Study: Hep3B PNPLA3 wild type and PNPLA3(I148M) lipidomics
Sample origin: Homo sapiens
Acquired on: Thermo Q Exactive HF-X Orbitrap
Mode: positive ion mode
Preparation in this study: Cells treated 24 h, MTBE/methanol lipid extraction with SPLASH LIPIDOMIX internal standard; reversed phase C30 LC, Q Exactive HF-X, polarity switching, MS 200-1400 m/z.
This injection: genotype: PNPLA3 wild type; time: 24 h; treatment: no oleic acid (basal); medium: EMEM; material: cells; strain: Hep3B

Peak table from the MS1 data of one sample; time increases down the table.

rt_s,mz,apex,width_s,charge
1058,658.6493,4.7e6,5,1
1059,720.6975,1.3e6,5,1
1061,630.6160,1.5e6,6,1
1061,652.6740,7.2e5,6,-
1063,822.6734,2.8e6,34,-
1063,638.6464,9.6e5,5,1
1064,736.6445,7.5e5,9,1
1065,271.1514,1.2e6,87,-
1066,1030.8048,1.1e6,12,1
1068,902.8173,2.9e6,4,1
1068,876.8017,2.4e6,4,1
1068,850.7852,1.1e6,4,1
1068,848.7709,1.0e6,7,1
1068,1056.8207,7.8e5,11,1
1068,577.5186,7.7e5,14,-
1068,875.7895,6.4e5,7,-
1068,907.7729,6.2e5,9,-
1071,678.6867,1.2e6,6,1
1071,1202.3336,1.2e6,5,1
1071,656.6274,1.2e6,6,1
1071,696.5926,9.1e5,5,1
1072,1322.2634,7.3e6,5,1
1072,614.6232,4.9e6,5,1
1072,1300.2816,4.7e6,4,1
1072,688.6004,3.9e6,6,1
1072,264.2683,1.8e6,5,-
1072,708.6975,1.3e6,5,-
1072,383.3304,1.2e6,7,-
1072,282.2789,1.1e6,141,1
1072,1307.2803,1.1e6,4,1
1072,836.7329,9.1e5,6,1
1072,709.7189,8.5e5,5,1
1072,1306.2764,8.1e5,5,-
1072,1284.2871,6.7e5,4,1
1072,779.7953,6.7e5,5,1
1072,602.6226,5.9e5,4,-
1072,854.6586,5.9e5,5,-
1072,829.7161,5.9e6,22,1
1072,656.6548,5.6e5,5,1
1073,840.7285,6.2e6,5,1
1073,822.7178,1.5e6,5,1
1073,1412.9592,9.4e5,7,1
1074,862.7094,1.2e6,5,1
1076,735.5692,1.5e6,6,1
1078,699.6030,3.0e6,150,-
1078,217.1046,7.2e5,70,-
1078,721.5804,7.2e5,8,1
1083,830.6633,3.2e6,7,1
1084,676.6604,1.1e6,6,1
1084,698.6422,8.8e5,5,1
1084,658.6489,8.2e5,6,1
1085,664.6620,1.3e6,6,-
1085,995.9111,1.3e6,7,1
1085,646.6505,1.1e6,6,1
1087,1362.9439,2.0e6,12,1
1088,795.6284,6.4e6,6,1
1088,839.6649,4.0e6,6,1
1088,817.6100,3.4e6,6,1
1088,622.6497,1.6e6,6,1
1088,833.5842,1.1e6,6,1
1088,868.6791,9.1e5,6,1
1088,796.6987,7.8e5,7,1
1089,369.3514,3.4e6,12,-
1089,652.6602,2.5e6,6,1
1089,711.5686,2.3e6,8,1
1089,671.5760,9.1e5,8,1
1089,706.6138,8.1e5,6,-
1089,733.6243,8.0e5,8,1
1089,880.6758,7.8e5,6,1
1089,854.6987,7.0e5,26,1
1089,674.6442,6.7e5,6,1
1091,1371.9330,1.5e6,10,1
1091,1438.9743,1.4e6,11,1
1091,1393.9135,1.2e6,8,1
1092,760.6923,9.2e5,101,-
1092,1277.3542,8.8e5,5,1
1092,1276.3528,6.8e5,5,-
1093,602.6236,5.6e5,5,-
1093,869.7187,5.5e5,8,-
1095,762.6594,7.8e5,6,1
1096,788.6754,1.4e6,10,1
1096,838.7480,8.6e5,9,1
1097,1397.9486,3.0e6,9,1
1097,1419.9272,1.9e6,8,1
1097,813.6841,1.3e6,45,-
1097,573.4874,1.2e6,15,1
1097,908.7874,5.7e5,13,1
1098,664.6606,4.8e6,6,-
1098,646.6497,3.7e6,6,1
1098,759.5920,1.0e6,8,-
1098,708.6969,7.7e5,6,1
1099,743.6161,3.1e6,9,1
1099,1464.9904,2.6e6,11,1
1099,467.4093,8.7e5,6,1
1099,521.4562,7.6e5,9,1
1099,313.2735,5.7e5,11,-
1099,712.6447,5.3e6,7,1
1099,722.6655,3.0e6,6,1
1099,696.6502,2.8e6,5,1
1099,423.3830,1.1e6,5,1
1100,727.6202,1.4e6,6,1
1100,717.6063,1.2e6,12,1
1100,493.4248,1.1e6,6,1
1100,794.6857,6.6e5,10,-
1101,652.6601,2.7e6,4,1
1101,577.5187,1.2e6,8,-
1101,1376.9594,9.1e5,9,1
1102,866.7798,2.8e6,5,1
1102,871.7356,1.8e6,5,-
1102,893.7934,1.4e6,5,1
1102,549.4875,1.1e6,12,-
1102,890.7787,8.3e5,31,1
1102,940.7387,7.7e5,4,1
1102,892.7929,7.3e5,25,-
1103,687.5707,1.5e6,6,1
1103,370.3547,9.8e5,9,-
1103,319.2264,6.9e5,5,-
1103,731.6086,5.5e5,5,1
1104,1423.9633,2.6e6,10,1
1104,1445.9408,1.6e6,8,1
1104,840.7640,1.5e6,6,1
1104,845.7290,1.2e6,10,1
1104,662.6810,1.0e6,4,1
1104,599.5031,8.7e5,14,-
1104,551.5035,8.1e5,7,1
1105,899.7288,8.4e5,27,-
1105,1032.8203,8.1e5,10,1
1105,367.3357,5.8e5,22,-
1106,902.8178,2.5e6,4,1
1106,876.8017,2.3e6,4,1
1106,1491.0060,1.7e6,16,1
1106,1058.8356,1.4e6,8,1
1106,838.7489,9.9e5,11,-
1106,850.7851,9.7e5,4,-
1106,848.7699,8.1e5,5,-
1106,874.7858,7.9e5,6,-
1107,605.5500,6.0e5,8,1
1109,814.6911,4.3e6,6,-
1109,840.7074,3.1e6,7,1
1109,1402.9754,3.1e6,8,1
1109,887.6882,2.1e6,6,1
1109,903.6620,1.8e6,5,1
1109,909.7436,1.1e6,4,1
1109,868.7244,8.4e5,7,-
1109,518.4934,7.4e5,4,-
1109,670.6335,6.8e5,8,1
1109,864.7641,1.7e6,12,1
1109,898.7247,1.6e6,25,-
1109,776.7483,1.2e6,5,1
1109,865.7099,1.1e6,6,-
1109,819.6470,7.3e5,6,1
1110,1449.9792,1.6e6,7,1
1110,914.7805,1.2e6,5,1
1110,1471.9569,8.0e5,10,1
1111,383.3305,1.2e6,6,-
1111,830.6982,1.2e6,26,-
1111,888.7640,1.2e6,5,1
1111,1351.3735,8.9e5,4,1
1111,811.6219,6.8e5,21,1
1111,893.7238,6.1e5,5,-
1111,1350.3735,5.5e5,4,-
1112,795.6470,2.5e6,18,1
1113,1428.9902,3.7e6,9,1
1113,1364.9595,1.6e6,12,1
1113,867.7812,1.1e6,6,1
1113,871.7357,8.2e5,5,-
1113,1411.9652,5.6e5,7,1
1114,769.6314,3.8e6,8,1
1114,743.6145,2.0e6,5,1
1114,804.6819,1.5e6,19,1
1114,658.6473,1.4e6,5,1
1114,549.4876,1.1e6,8,1
1114,680.7032,1.1e6,4,1
1114,785.6069,1.1e6,8,-
1114,820.7015,7.3e5,9,1
1114,759.5908,5.8e5,4,-
1115,840.7634,7.8e5,5,1
1116,872.7099,3.5e6,34,-
1116,802.6936,5.8e5,36,1
1117,1395.9276,9.5e5,10,1
1117,1373.9482,1.8e6,11,1
1117,916.7388,1.2e6,5,1
1118,700.6579,4.7e6,5,1
1118,722.7129,1.5e6,7,1
1118,942.7540,1.1e6,6,1
1118,716.6306,7.3e5,9,-
1118,687.5727,6.8e5,5,1
1119,850.7851,8.0e5,7,-
1120,846.6945,2.7e6,27,-
1120,1455.0060,2.3e6,9,1
1120,547.4719,7.7e5,18,1
1120,1517.0212,7.6e5,9,1
1121,1399.9639,6.2e6,9,1
1121,369.3514,4.7e6,11,1
1121,1421.9415,3.2e6,8,1
1121,873.7131,2.2e6,28,1
1121,968.8232,1.1e6,21,-
1122,752.6760,7.1e6,8,1
1122,778.6915,6.9e6,19,1
1122,871.6784,2.2e6,6,-
1122,663.5708,2.1e6,6,1
1122,757.6308,1.4e6,8,1
1122,783.6455,1.3e6,7,1
1122,277.2160,1.2e6,7,1
1122,685.5544,7.9e5,8,1
1122,887.6517,7.2e5,5,1
1122,942.8079,6.6e5,23,1
1122,731.6150,6.1e5,5,1
1123,726.6601,2.3e6,6,1
1123,845.6621,2.1e6,6,-
1123,295.2266,1.3e6,8,1
1123,828.7096,8.1e5,9,-
1123,546.2849,7.0e5,88,-
1124,861.6363,7.5e5,5,1
1124,892.7386,6.1e6,11,1
1124,941.8040,1.0e6,18,-
1124,897.6941,7.7e5,12,-
1125,967.8195,1.6e6,20,-
1125,776.7487,1.5e6,7,1
1125,831.7034,6.4e5,23,-
1125,1519.0347,5.5e5,23,1
1126,573.4873,1.4e6,12,1
1126,764.7471,8.2e5,4,-
1126,602.5220,7.0e5,13,-
1127,1425.9787,6.9e6,10,1
1127,1493.0210,3.6e6,20,1
1127,1447.9561,3.2e6,10,1
1127,847.6982,1.4e6,21,-
1127,750.7334,6.9e5,4,1
1127,802.7637,6.6e5,6,1
1127,918.8081,5.7e5,7,-
1128,894.8099,1.5e6,7,1
1128,790.7592,1.1e6,6,1
1128,921.8246,6.5e5,8,1
1128,922.7221,6.4e5,19,-
1129,892.7946,1.4e6,6,1
1129,920.7555,9.7e5,13,-
1130,868.7942,1.3e6,7,1
1130,968.7696,1.2e6,5,-
1130,854.7241,1.0e6,12,1
1130,858.6932,5.7e5,6,1
1131,866.7793,1.3e6,6,1
1131,969.7713,1.3e6,5,1
1131,682.6144,8.1e5,4,-
1131,840.7639,5.6e5,4,-
1132,942.7546,3.9e6,5,1
1132,804.7107,4.5e6,15,1
1132,1404.9897,2.3e6,10,1
1132,1473.9716,1.7e6,10,1
1132,599.5032,9.3e5,14,1
1132,947.7100,7.2e5,4,1
1132,809.6624,7.2e5,16,1
1133,1451.9944,3.4e6,9,1
1133,680.6912,6.4e5,5,-
1134,876.8013,2.0e6,6,1
1134,903.8206,1.4e6,7,-
1134,850.7853,9.3e5,8,-
1134,784.6492,7.2e5,8,1
1136,1431.0056,5.3e6,10,1
1136,1413.9793,7.4e5,9,-
1137,821.6625,3.3e6,5,1
1137,847.6760,2.6e6,6,1
1137,837.6373,1.1e6,5,1
1138,902.8166,2.5e6,4,1
1138,873.6976,1.6e6,4,1
1138,897.7578,1.3e6,7,1
1138,896.7110,1.2e6,4,1
1138,889.6680,6.9e5,5,1
1138,874.7886,6.7e5,10,-
1138,923.7703,6.6e5,5,1
1138,863.6508,6.3e5,7,1
1138,800.6883,5.9e5,16,-
1139,868.7930,1.2e6,6,1
1139,866.7799,9.3e5,7,-
1139,899.7102,5.5e5,4,-
1140,1495.0367,4.7e6,11,1
1140,367.3357,1.2e6,6,-
1140,1366.9751,7.4e5,18,-
1140,687.5681,6.9e5,8,-
1140,786.2232,6.8e5,10,-
1140,1439.9964,6.7e5,8,-
1141,813.6369,6.4e6,11,1
1141,848.7330,6.0e6,10,1
1141,787.6215,5.6e6,9,1
1141,575.5030,4.8e6,15,1
1141,1457.0204,4.7e6,9,1
1141,835.7567,1.4e6,11,-
1141,682.6141,1.3e6,6,-
1141,297.2420,1.1e6,9,-
1141,772.9343,7.2e5,7,-
1141,760.6748,7.2e5,10,-
1141,799.2716,6.4e5,9,-
1141,1562.2958,6.3e5,5,1
1142,547.4716,7.6e6,8,1
1142,467.4091,5.6e6,7,1
1142,1541.3648,4.7e6,5,1
1142,1515.3502,4.4e6,5,1
1142,1546.3174,2.7e6,6,1
1142,1567.3798,2.4e6,7,1
1142,1572.3348,1.7e6,8,1
1142,906.7541,1.4e6,9,1
1142,679.6345,8.2e5,44,1
1142,339.2891,6.5e5,9,-
1143,493.4246,7.6e6,7,1
1143,822.7164,7.5e6,8,1
1143,745.6265,5.4e6,6,1
1143,369.3513,3.8e6,9,1
1143,1392.9898,3.6e6,13,1
1143,1520.3046,2.7e6,5,1
1143,796.7005,2.5e6,5,1
1143,1489.3353,2.1e6,4,1
1143,994.7845,2.0e6,5,1
1143,761.6035,1.8e6,5,1
1143,1423.9582,1.7e6,11,-
1143,854.7218,1.6e6,4,1
1143,807.7208,1.3e6,6,-
1143,246.1012,1.3e6,311,-
1143,1494.2878,1.2e6,4,1
1143,1593.3949,1.1e6,10,-
1143,782.7210,1.0e6,7,1
1143,709.6224,7.8e5,7,-
1143,1367.9774,6.9e5,11,-
1143,1537.2811,6.3e5,4,-
1144,523.4726,4.4e6,6,1
1144,1401.9792,3.2e6,10,1
1144,808.7398,2.2e6,8,1
1144,802.7650,1.7e6,9,-
1144,878.8168,1.1e6,9,1
1144,905.8364,7.2e5,11,-
1144,1397.9461,6.4e5,14,-
1144,230.1236,6.1e5,120,-
1145,968.7698,6.4e6,4,1
1145,520.5084,4.4e6,5,1
1145,918.7536,4.3e6,6,1
1145,875.7525,1.6e6,15,-
1145,750.6962,1.3e6,5,1
1145,873.7109,1.0e6,4,-
1145,1375.9628,9.4e5,7,1
1145,847.6959,8.0e5,5,-
1145,1598.3508,6.3e5,11,1
1146,778.7635,3.0e6,4,1
1146,519.4405,2.1e6,15,1
1146,776.7485,1.2e6,4,-
1146,408.3679,7.6e5,30,-
1147,804.7788,4.4e6,5,1
1147,830.7250,2.8e6,23,1
1147,944.7691,2.6e6,10,1
1147,1424.9651,1.1e6,11,-
1147,1594.4000,1.1e6,16,1
1147,764.7501,9.3e5,4,-
1147,234.0971,7.7e5,105,-
1147,942.8102,6.4e5,7,-
1147,916.7956,5.9e5,26,-
1147,1423.0200,7.4e5,12,-
1147,211.1327,6.6e5,56,-
1147,1484.0413,6.5e5,10,-
1147,330.2636,6.2e5,89,-
1147,893.7421,6.0e5,4,-
1147,204.0977,5.8e5,37,-
1147,546.5245,5.7e5,4,-
1148,1427.9943,6.9e6,11,1
1148,839.6524,3.3e6,22,1
1148,1449.9716,2.9e6,11,-
1148,518.4930,2.3e6,4,1
1148,874.7488,2.2e6,26,-
1148,573.4874,1.4e6,12,1
1148,1403.9849,1.3e6,13,-
1148,803.7680,8.5e5,9,-
1148,688.5202,7.7e5,188,1
1149,901.7143,6.0e5,6,-
1150,873.6940,3.3e6,6,1
1150,847.6766,2.9e6,4,1
1150,889.6688,1.5e6,5,1
1150,924.7670,1.0e6,10,1
1150,898.7563,7.1e5,5,-
1150,865.6633,6.2e5,4,1
1150,933.7734,6.0e5,4,-
1151,1450.9800,2.6e6,11,-
1151,760.6896,6.9e5,8,-
1151,688.6314,6.5e5,38,-
1152,603.5332,9.0e5,9,-
1154,1475.9857,2.5e6,11,1
1154,724.6811,2.0e6,4,1
1154,512.3006,7.6e5,59,-
1154,425.3984,6.5e5,4,-
1155,577.5187,5.1e6,5,1
1155,1454.0100,5.1e6,10,1
1155,754.6915,5.0e6,5,1
1155,601.5187,2.9e6,16,1
1155,671.5026,2.0e6,5,-
1155,713.5497,1.5e6,4,1
1155,509.3623,1.2e6,4,-
1155,1655.3925,1.2e6,4,1
1155,455.3150,1.2e6,4,-
1155,698.6661,1.1e6,4,-
1155,441.2995,1.0e6,4,-
1155,659.5067,1.0e6,5,-
1155,1660.3461,8.7e5,4,1
1155,796.7213,7.9e5,6,-
1155,1681.4077,7.5e5,4,1
